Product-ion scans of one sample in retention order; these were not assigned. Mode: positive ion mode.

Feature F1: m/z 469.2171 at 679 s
```text
265.961 : 100
172.115 : 72
466.544 : 65
467.250 : 62
467.371 : 60
467.104 : 59
466.366 : 52
466.333 : 50
286.041 : 47
336.932 : 44
241.125 : 41
386.186 : 41
395.163 : 40
373.175 : 39
329.165 : 38
399.254 : 38
151.033 : 38
429.293 : 38
```

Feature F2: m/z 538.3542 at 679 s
```text
536.613 : 100
536.570 : 41
215.129 : 33
197.121 : 24
226.953 : 24
536.342 : 22
535.575 : 22
458.950 : 20
469.328 : 19
319.233 : 19
399.169 : 18
198.121 : 17
535.284 : 17
508.545 : 17
197.143 : 16
351.149 : 16
535.331 : 15
190.162 : 15
```

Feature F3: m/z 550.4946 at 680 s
```text
547.433 : 100
481.260 : 89
508.544 : 76
299.351 : 65
254.279 : 63
548.588 : 59
534.533 : 58
282.312 : 55
547.587 : 55
548.285 : 54
152.067 : 50
159.121 : 46
271.146 : 43
295.286 : 42
347.152 : 42
135.084 : 39
287.241 : 39
378.188 : 39
```

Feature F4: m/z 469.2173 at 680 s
```text
466.524 : 100
172.121 : 92
466.853 : 82
283.171 : 76
226.950 : 65
467.539 : 59
173.165 : 57
241.112 : 57
401.001 : 56
277.209 : 54
285.052 : 54
434.251 : 54
463.261 : 54
226.117 : 51
254.290 : 51
401.181 : 51
403.060 : 47
466.307 : 47
```

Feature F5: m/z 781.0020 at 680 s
```text
777.507 : 100
372.095 : 90
447.120 : 90
777.461 : 81
355.069 : 80
777.564 : 80
299.062 : 79
519.137 : 77
269.003 : 72
343.021 : 71
371.103 : 69
718.510 : 69
226.045 : 69
297.082 : 66
267.997 : 63
373.110 : 63
446.117 : 60
342.020 : 59
```

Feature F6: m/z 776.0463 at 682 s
```text
371.100 : 100
772.486 : 62
223.067 : 55
445.120 : 46
355.067 : 40
773.493 : 40
281.053 : 36
372.107 : 33
299.062 : 32
266.997 : 28
359.025 : 28
429.086 : 28
447.115 : 28
446.121 : 27
373.103 : 26
356.074 : 25
225.045 : 24
269.002 : 23
```

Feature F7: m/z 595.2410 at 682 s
```text
525.286 : 100
538.589 : 60
593.430 : 58
341.212 : 53
531.436 : 48
593.386 : 46
560.847 : 44
593.289 : 44
592.539 : 43
403.143 : 39
310.347 : 38
383.313 : 38
159.078 : 35
553.487 : 35
558.437 : 34
267.134 : 33
158.968 : 32
219.148 : 32
```

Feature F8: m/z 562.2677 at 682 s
```text
377.188 : 100
251.046 : 38
517.341 : 32
158.960 : 17
226.951 : 17
378.195 : 16
252.052 : 16
518.350 : 13
362.926 : 12
430.909 : 12
519.353 : 10
357.150 : 9
312.876 : 8
559.350 : 8
559.465 : 8
182.094 : 7
510.545 : 7
162.104 : 7
```

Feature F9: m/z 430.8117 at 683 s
```text
226.952 : 100
158.965 : 16
428.250 : 14
429.172 : 14
429.268 : 8
245.120 : 7
428.312 : 7
345.151 : 7
163.118 : 7
139.111 : 7
127.150 : 7
177.110 : 7
297.031 : 7
261.256 : 6
345.192 : 6
294.934 : 6
135.125 : 6
153.049 : 6
```

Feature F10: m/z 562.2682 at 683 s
```text
377.186 : 100
517.342 : 66
251.046 : 61
378.190 : 31
362.924 : 20
518.344 : 18
226.951 : 18
560.405 : 14
252.056 : 11
458.281 : 9
559.310 : 9
519.442 : 9
337.223 : 8
254.149 : 8
560.328 : 8
529.831 : 7
425.265 : 7
559.396 : 7
```

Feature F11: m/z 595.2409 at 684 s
```text
593.360 : 100
525.288 : 99
593.270 : 90
226.946 : 76
155.070 : 71
321.174 : 58
548.450 : 55
175.079 : 54
147.119 : 51
464.511 : 49
161.092 : 47
251.059 : 47
226.260 : 45
252.874 : 45
283.263 : 45
320.182 : 45
323.194 : 45
399.213 : 45
```

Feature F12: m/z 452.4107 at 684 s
```text
413.270 : 100
304.275 : 41
450.325 : 31
449.320 : 29
306.150 : 28
395.290 : 26
414.266 : 23
351.326 : 23
135.009 : 22
173.076 : 22
450.289 : 21
450.225 : 20
329.167 : 19
331.188 : 19
373.157 : 19
148.934 : 18
213.127 : 18
434.295 : 18
```

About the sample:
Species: Cyanobacteria
Mass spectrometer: maXis
Preparation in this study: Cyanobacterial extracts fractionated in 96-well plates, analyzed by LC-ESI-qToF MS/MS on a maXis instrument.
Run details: method: LC-ESI-qToF MS/MS, maXis
Study: Cyanobacteria
Accession: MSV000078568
